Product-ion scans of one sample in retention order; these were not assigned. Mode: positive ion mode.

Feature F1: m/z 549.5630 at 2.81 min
strong (>30%): 395.138 471.137 516.251 161.011 167.075 291.030 365.144 307.114 353.068 403.032 440.052 496.268 181.060 194.088 309.171 252.146 501.085 184.071

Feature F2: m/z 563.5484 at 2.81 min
strong (>30%): 241.179 218.078 194.963 561.111 297.103 130.996 543.734 287.005 205.043 233.101 500.270 223.027 261.018 435.137 517.164 239.083 302.044 120.065

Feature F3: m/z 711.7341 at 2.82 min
strong (>30%): 577.196 219.043 524.269 164.925 548.617 312.911 341.221 671.622 568.178 591.179 581.156 709.990 349.210 601.152 251.124 344.009 271.022 595.070

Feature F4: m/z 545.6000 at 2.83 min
strong (>30%): 360.094 467.710 308.884 267.152 267.174 462.163 215.947 542.252 378.173 536.208 314.945 542.205 527.148 540.566 543.558 543.183 543.642 181.047

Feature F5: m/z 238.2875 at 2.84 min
strong (>30%): 219.098 177.012 98.982 89.126 166.960 181.087 214.838 197.049 190.994 104.033 175.986
medium (5-30%): 178.056

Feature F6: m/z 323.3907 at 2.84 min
strong (>30%): 285.277 160.986 244.208 143.951 281.104 267.051 321.130 296.096 98.974 278.057 88.092 147.039 271.022 221.008 273.863 283.953 289.082 267.317

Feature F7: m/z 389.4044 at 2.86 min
strong (>30%): 319.239 325.013 343.043 133.065 227.173 149.024 369.155 271.130 256.108 307.163 370.161 177.059 366.034 374.191 239.123 163.043 344.098 373.248

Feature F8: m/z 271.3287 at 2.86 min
strong (>30%): 143.086 234.068 168.072 216.135 190.090 269.131 128.075 135.086 141.084 246.067 237.039 215.886 263.148 145.013 244.096 248.966 215.147 227.047

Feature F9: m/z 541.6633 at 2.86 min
strong (>30%): 539.265 428.778 182.071 498.479 212.074 384.131 257.080 427.246 472.040 325.257 379.160 325.329 219.055 219.105 225.928 273.031 471.289 499.488

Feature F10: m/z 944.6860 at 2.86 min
strong (>30%): 585.404 771.650 827.209 803.373 501.049 417.113 533.172 901.966 292.094 575.215 923.055 613.060 935.799 459.055 515.203 940.161 542.020 595.202

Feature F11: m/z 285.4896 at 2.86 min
strong (>30%): 283.124 283.725 145.017 124.048 135.118 224.942 258.025 211.017 225.110 270.175 235.205 207.100 246.037 229.211 283.096 283.158 245.001 283.265

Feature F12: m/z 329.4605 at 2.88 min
strong (>30%): 149.095 293.132 312.106 327.136 286.083 195.027 267.153 291.204 176.044 221.056 159.123 290.047 291.907 284.081 254.982 311.137 202.108 255.061

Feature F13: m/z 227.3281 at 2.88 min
strong (>30%): 186.957 123.117 115.966 207.142 99.966 215.787 167.039 131.085 209.158 113.960 129.027 141.955 191.141 151.110 210.155 207.065 189.096 124.907

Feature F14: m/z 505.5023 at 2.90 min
strong (>30%): 379.055 148.925 297.148 131.092 442.304 206.790 158.093 228.798 436.466 169.051 207.062 491.141 132.103 250.034 280.037 375.026 481.270 447.129

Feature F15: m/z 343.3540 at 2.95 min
strong (>30%): 181.048
medium (5-30%): 182.055 253.944 296.085 112.116 97.030 283.146 144.072 199.060 153.058 248.966 253.104 92.922 114.028 132.103 175.037 183.055 325.092

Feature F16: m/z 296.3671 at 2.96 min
strong (>30%): 257.248 191.085 239.234 143.121 294.141 171.069 233.225 97.065 225.139 202.034 138.101 294.250 137.044 153.026 161.135 191.038
medium (5-30%): 277.016 278.130

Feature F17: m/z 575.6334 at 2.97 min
strong (>30%): 461.073 116.023 351.134 401.121 167.080 489.220 561.280 133.122 139.113 407.501 503.198 511.470 546.614 298.999 343.061 484.168 193.014 399.139

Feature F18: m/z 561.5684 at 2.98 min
strong (>30%): 373.998 107.088 237.008 323.118 469.053 312.127 559.575 133.086 411.116 473.156 558.249 150.053 448.013 231.094 420.234 449.079 212.039 454.920

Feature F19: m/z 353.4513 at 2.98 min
strong (>30%): 351.169 351.298 147.124 266.086 342.133 254.972 204.013 241.145 260.039 253.022 293.131
medium (5-30%): 160.076 291.122 311.091 313.309 110.979 181.046 298.016

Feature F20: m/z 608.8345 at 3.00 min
strong (>30%): 591.355 516.165 356.193 309.193
medium (5-30%): 221.968 538.251 222.059 299.212 341.100 568.425 265.181 79.045 133.081 304.161 547.337 147.063 353.210 361.151

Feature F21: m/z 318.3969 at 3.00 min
strong (>30%): 316.203 285.060 255.029 232.130 167.021 273.070 307.170 316.242 207.025 286.059 301.212 284.161 316.148 308.678 272.045 214.972 188.101 159.030

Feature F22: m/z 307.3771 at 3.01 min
strong (>30%): 275.082 133.083 234.110 251.124 157.007 288.031 202.255 199.225 265.149 251.045 305.147 266.138 110.975 179.109 276.989 305.111 216.954 233.058

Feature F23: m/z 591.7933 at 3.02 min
strong (>30%): 177.110 133.087 380.719 496.513 267.165 239.145 177.147 467.078 441.285 268.158 176.097 547.333 356.152 571.299 384.046 238.960 444.098 530.305

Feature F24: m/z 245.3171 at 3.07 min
strong (>30%): 125.097 171.100 227.127 149.097 234.899 228.140 183.103 105.963 113.002
medium (5-30%): 115.082 135.076 189.108 233.031 183.136 207.099 128.950 153.093 155.108

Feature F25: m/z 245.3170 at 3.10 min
strong (>30%): 194.119 153.098 207.098 201.102 162.116 185.036 207.134 205.080 171.116 172.122 227.125 105.068 196.209 151.106 116.964 141.091 190.088 111.019

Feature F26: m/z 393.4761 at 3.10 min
strong (>30%): 348.159 391.150 319.086 155.051 206.994 256.060 121.022 123.049 311.067 229.063 310.758 266.086 371.099 279.166 351.952 391.099 391.140 200.857

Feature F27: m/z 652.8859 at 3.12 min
strong (>30%): 635.392 517.084 503.060 205.043 327.101 131.044 632.998 249.013 323.137 481.511 547.332 329.148 167.114 259.094 519.108 260.081 583.072 309.161

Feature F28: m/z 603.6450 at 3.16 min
strong (>30%): 415.165 265.111 235.092 314.181 401.167 540.508 282.123 159.056 159.084 368.056 426.122 600.195 217.081 471.126 197.076 274.012 321.156 206.082

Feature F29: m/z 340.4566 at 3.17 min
strong (>30%): 221.138 181.051 199.124 177.114 155.101 301.062 208.023 124.077 242.056 297.091 193.065 223.025 267.149 89.949 133.085 237.006 295.943 324.151

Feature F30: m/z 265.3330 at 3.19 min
strong (>30%): 205.085 249.114 263.121
medium (5-30%): 174.065 253.046 141.089 129.041 217.082 96.110 207.134 173.062 128.062 139.149 236.856 214.070 235.105 114.844 108.052

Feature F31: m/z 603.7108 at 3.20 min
strong (>30%): 209.075 352.024 575.279 209.052 584.155 167.069 211.084 181.055 289.161 182.050 371.001 386.054 509.975 414.384 451.158 526.096 139.039 510.083

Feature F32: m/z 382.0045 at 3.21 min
strong (>30%): 373.214 373.708
medium (5-30%): 351.192 133.082 276.150 359.703 254.135 374.213 210.114 363.205 233.087 298.175 323.111 294.026 221.131 259.152 362.222 128.987

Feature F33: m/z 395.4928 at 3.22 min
strong (>30%): 393.185 251.286 284.978 157.122 211.067 307.077 167.140 213.087 162.059 285.112 258.922 251.100 250.904 334.174 272.279 350.097 393.225 333.040

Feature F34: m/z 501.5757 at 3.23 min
strong (>30%): 287.098 360.001 442.236 499.294 239.081 230.086 388.925 446.181 351.084 181.075 222.013 499.154 443.722 123.045 443.303 431.148 436.531 285.136

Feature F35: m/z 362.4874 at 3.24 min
strong (>30%): 305.135 133.085 326.229 324.219 221.138 253.043 307.189 163.066 343.045 356.154 163.183 177.108 123.078 193.043 225.011 243.150 155.094 193.068

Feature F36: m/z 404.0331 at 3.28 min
strong (>30%): 395.227 395.724
medium (5-30%): 251.053 277.070 137.164 319.159 193.081 346.918 144.073 205.076 254.136 396.219 393.253 289.107 293.188 384.726 223.022 265.173

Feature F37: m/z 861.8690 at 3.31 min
strong (>30%): 664.693 708.134 603.206 520.153 410.921 242.146 364.120 222.010 171.112 451.019 655.141 172.829 219.999 424.034 167.066 301.110 335.095 551.831

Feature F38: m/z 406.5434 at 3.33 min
strong (>30%): 177.112 133.088 221.133 389.191 96.038 243.151 399.233 391.173 181.056 193.143 134.089 155.101 207.081 362.229 227.172 251.069 76.028 189.075

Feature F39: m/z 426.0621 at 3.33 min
strong (>30%): 417.241 417.737 365.196 295.188 254.146 423.256
medium (5-30%): 423.194 127.040 337.032 194.057 415.262 89.074 257.126 393.226 330.154 409.185 423.149 414.762

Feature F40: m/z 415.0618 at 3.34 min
strong (>30%): 133.087 406.253 406.758 154.995 265.157 312.041 335.191 210.115 305.156 132.113 320.188 413.224 166.090 233.127 243.153 218.077 372.148 233.081

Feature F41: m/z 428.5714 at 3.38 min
strong (>30%): 177.110 199.125 221.135 265.161 287.174 297.185 366.023 243.148 385.238 134.088 369.063 120.075 208.852 376.048
medium (5-30%): 406.731 164.998 221.099 288.095

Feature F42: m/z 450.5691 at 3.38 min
strong (>30%): 439.253 447.768 101.870 254.147 232.141
medium (5-30%): 221.138 261.031 345.095 166.086 439.757 132.047 168.051 421.031 448.266 440.775 424.652 263.086 200.011

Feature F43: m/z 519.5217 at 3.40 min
strong (>30%): 358.070 175.100 282.146 424.131 176.022 211.063 341.233 207.067 453.027 271.094 411.073 218.978 235.076 344.360 452.985 362.162 411.040 226.065

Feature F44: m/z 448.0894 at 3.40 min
strong (>30%): 133.086 287.181 243.151 309.191 439.259 323.190 279.083 387.677 395.234 149.026 221.137 155.100 340.719 437.790 437.278 168.102 203.204 331.201

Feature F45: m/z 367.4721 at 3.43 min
strong (>30%): 248.078 192.984 239.126 293.131 337.086 197.093 241.028 309.158 333.159 291.154 300.670 305.099 349.198 365.194 113.059 205.128 305.022 307.149

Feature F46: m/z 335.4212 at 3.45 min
strong (>30%): 274.127 143.114 144.082 254.084 333.171 137.062 279.140 276.120 125.963 151.039 170.908 246.086 279.110 111.044 333.127 167.072 301.133 137.972

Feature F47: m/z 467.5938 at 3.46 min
strong (>30%): 465.188 451.256 466.018 449.247 158.128 371.698 334.072 231.158 303.777 322.119 461.248 459.274 395.761 305.144 383.856 283.143 433.306 351.128

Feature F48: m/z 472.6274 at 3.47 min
strong (>30%): 133.086 221.142 362.219 427.120 199.123 165.838 177.118 466.043 467.251 470.279 285.101 450.283 287.174 346.094 405.177 470.141 134.090 179.972

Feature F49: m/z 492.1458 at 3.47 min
strong (>30%): 483.271 472.305 373.107 188.104 233.064 283.136 454.218 293.053 418.061 481.206 447.122 483.786 484.792 415.267 489.305 432.987 480.242 265.155

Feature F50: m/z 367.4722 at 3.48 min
strong (>30%): 365.191 188.003 149.096 275.109 309.169 95.046 308.168 310.172 265.133 327.216 351.131 365.243 252.083 333.239 219.909 315.150 285.098 207.070

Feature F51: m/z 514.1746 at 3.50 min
strong (>30%): 505.294 505.800 203.127 394.720 503.306 276.158 464.785 506.792 173.078 512.336 430.110 503.815 511.819 425.813 510.891 282.065 449.149 469.253

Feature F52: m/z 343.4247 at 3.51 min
strong (>30%): 272.061 217.065 160.990 182.990 245.135 142.082 211.164 326.126 166.977 127.084 311.080 195.129 243.089 274.146 256.168 205.125 295.093 325.088

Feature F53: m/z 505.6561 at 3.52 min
strong (>30%): 259.091 268.047 494.239 185.849 157.126 247.077 276.156 364.207 503.281 233.171 414.186 343.101 502.826 317.713 453.261 257.093 271.150 295.689

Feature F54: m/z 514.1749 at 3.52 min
strong (>30%): 512.333 175.095 342.190 482.338 503.322 497.162 505.282 511.253 175.037 136.086 265.159 505.806 133.085 262.967 318.072 479.271 506.294 243.112

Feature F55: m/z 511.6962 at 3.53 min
strong (>30%): 243.152 419.103 277.099 443.039 387.133 399.149 509.827 231.170 273.156 325.129 195.104 139.082 493.580 149.102 473.206 321.127 425.215 233.058

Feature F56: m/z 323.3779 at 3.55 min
strong (>30%): 283.080 97.941 169.126 152.048 262.951 147.114 176.081 291.198 232.770 174.995 156.111 160.136 120.004 135.004 321.127 111.054 123.114 227.198

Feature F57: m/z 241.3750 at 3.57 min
strong (>30%): 200.094 209.086 186.128 180.114 189.093 207.109 239.123 123.110 239.093 225.151 223.134 224.065
medium (5-30%): 226.784

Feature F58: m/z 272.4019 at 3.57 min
strong (>30%): 174.905 171.078 250.160 128.102 145.039 147.080 229.223 261.070 255.157 229.199 247.092 232.185 213.147 136.114
medium (5-30%): 219.848

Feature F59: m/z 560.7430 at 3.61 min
strong (>30%): 177.107 221.138 133.083 557.835 243.152 549.337 265.165 516.312 287.182 102.071 152.087 199.126 300.184 327.198 441.265 168.103 200.060 517.171

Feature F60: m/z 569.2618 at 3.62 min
strong (>30%): 210.142 295.699 296.682 538.318 513.459 188.107 320.685 501.083 525.183 527.297 175.003 316.990 525.275 526.528 340.216 538.849 567.298 340.128

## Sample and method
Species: Homo sapiens
MS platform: maXis
Study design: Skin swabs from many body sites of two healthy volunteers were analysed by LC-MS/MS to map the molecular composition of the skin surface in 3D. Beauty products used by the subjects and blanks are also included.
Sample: material: skin swab; clinical group: healthy; extract: ethanol-water (1:1); method: electrospray ionization (positive), C18 reverse phase, maXis Impact
Study: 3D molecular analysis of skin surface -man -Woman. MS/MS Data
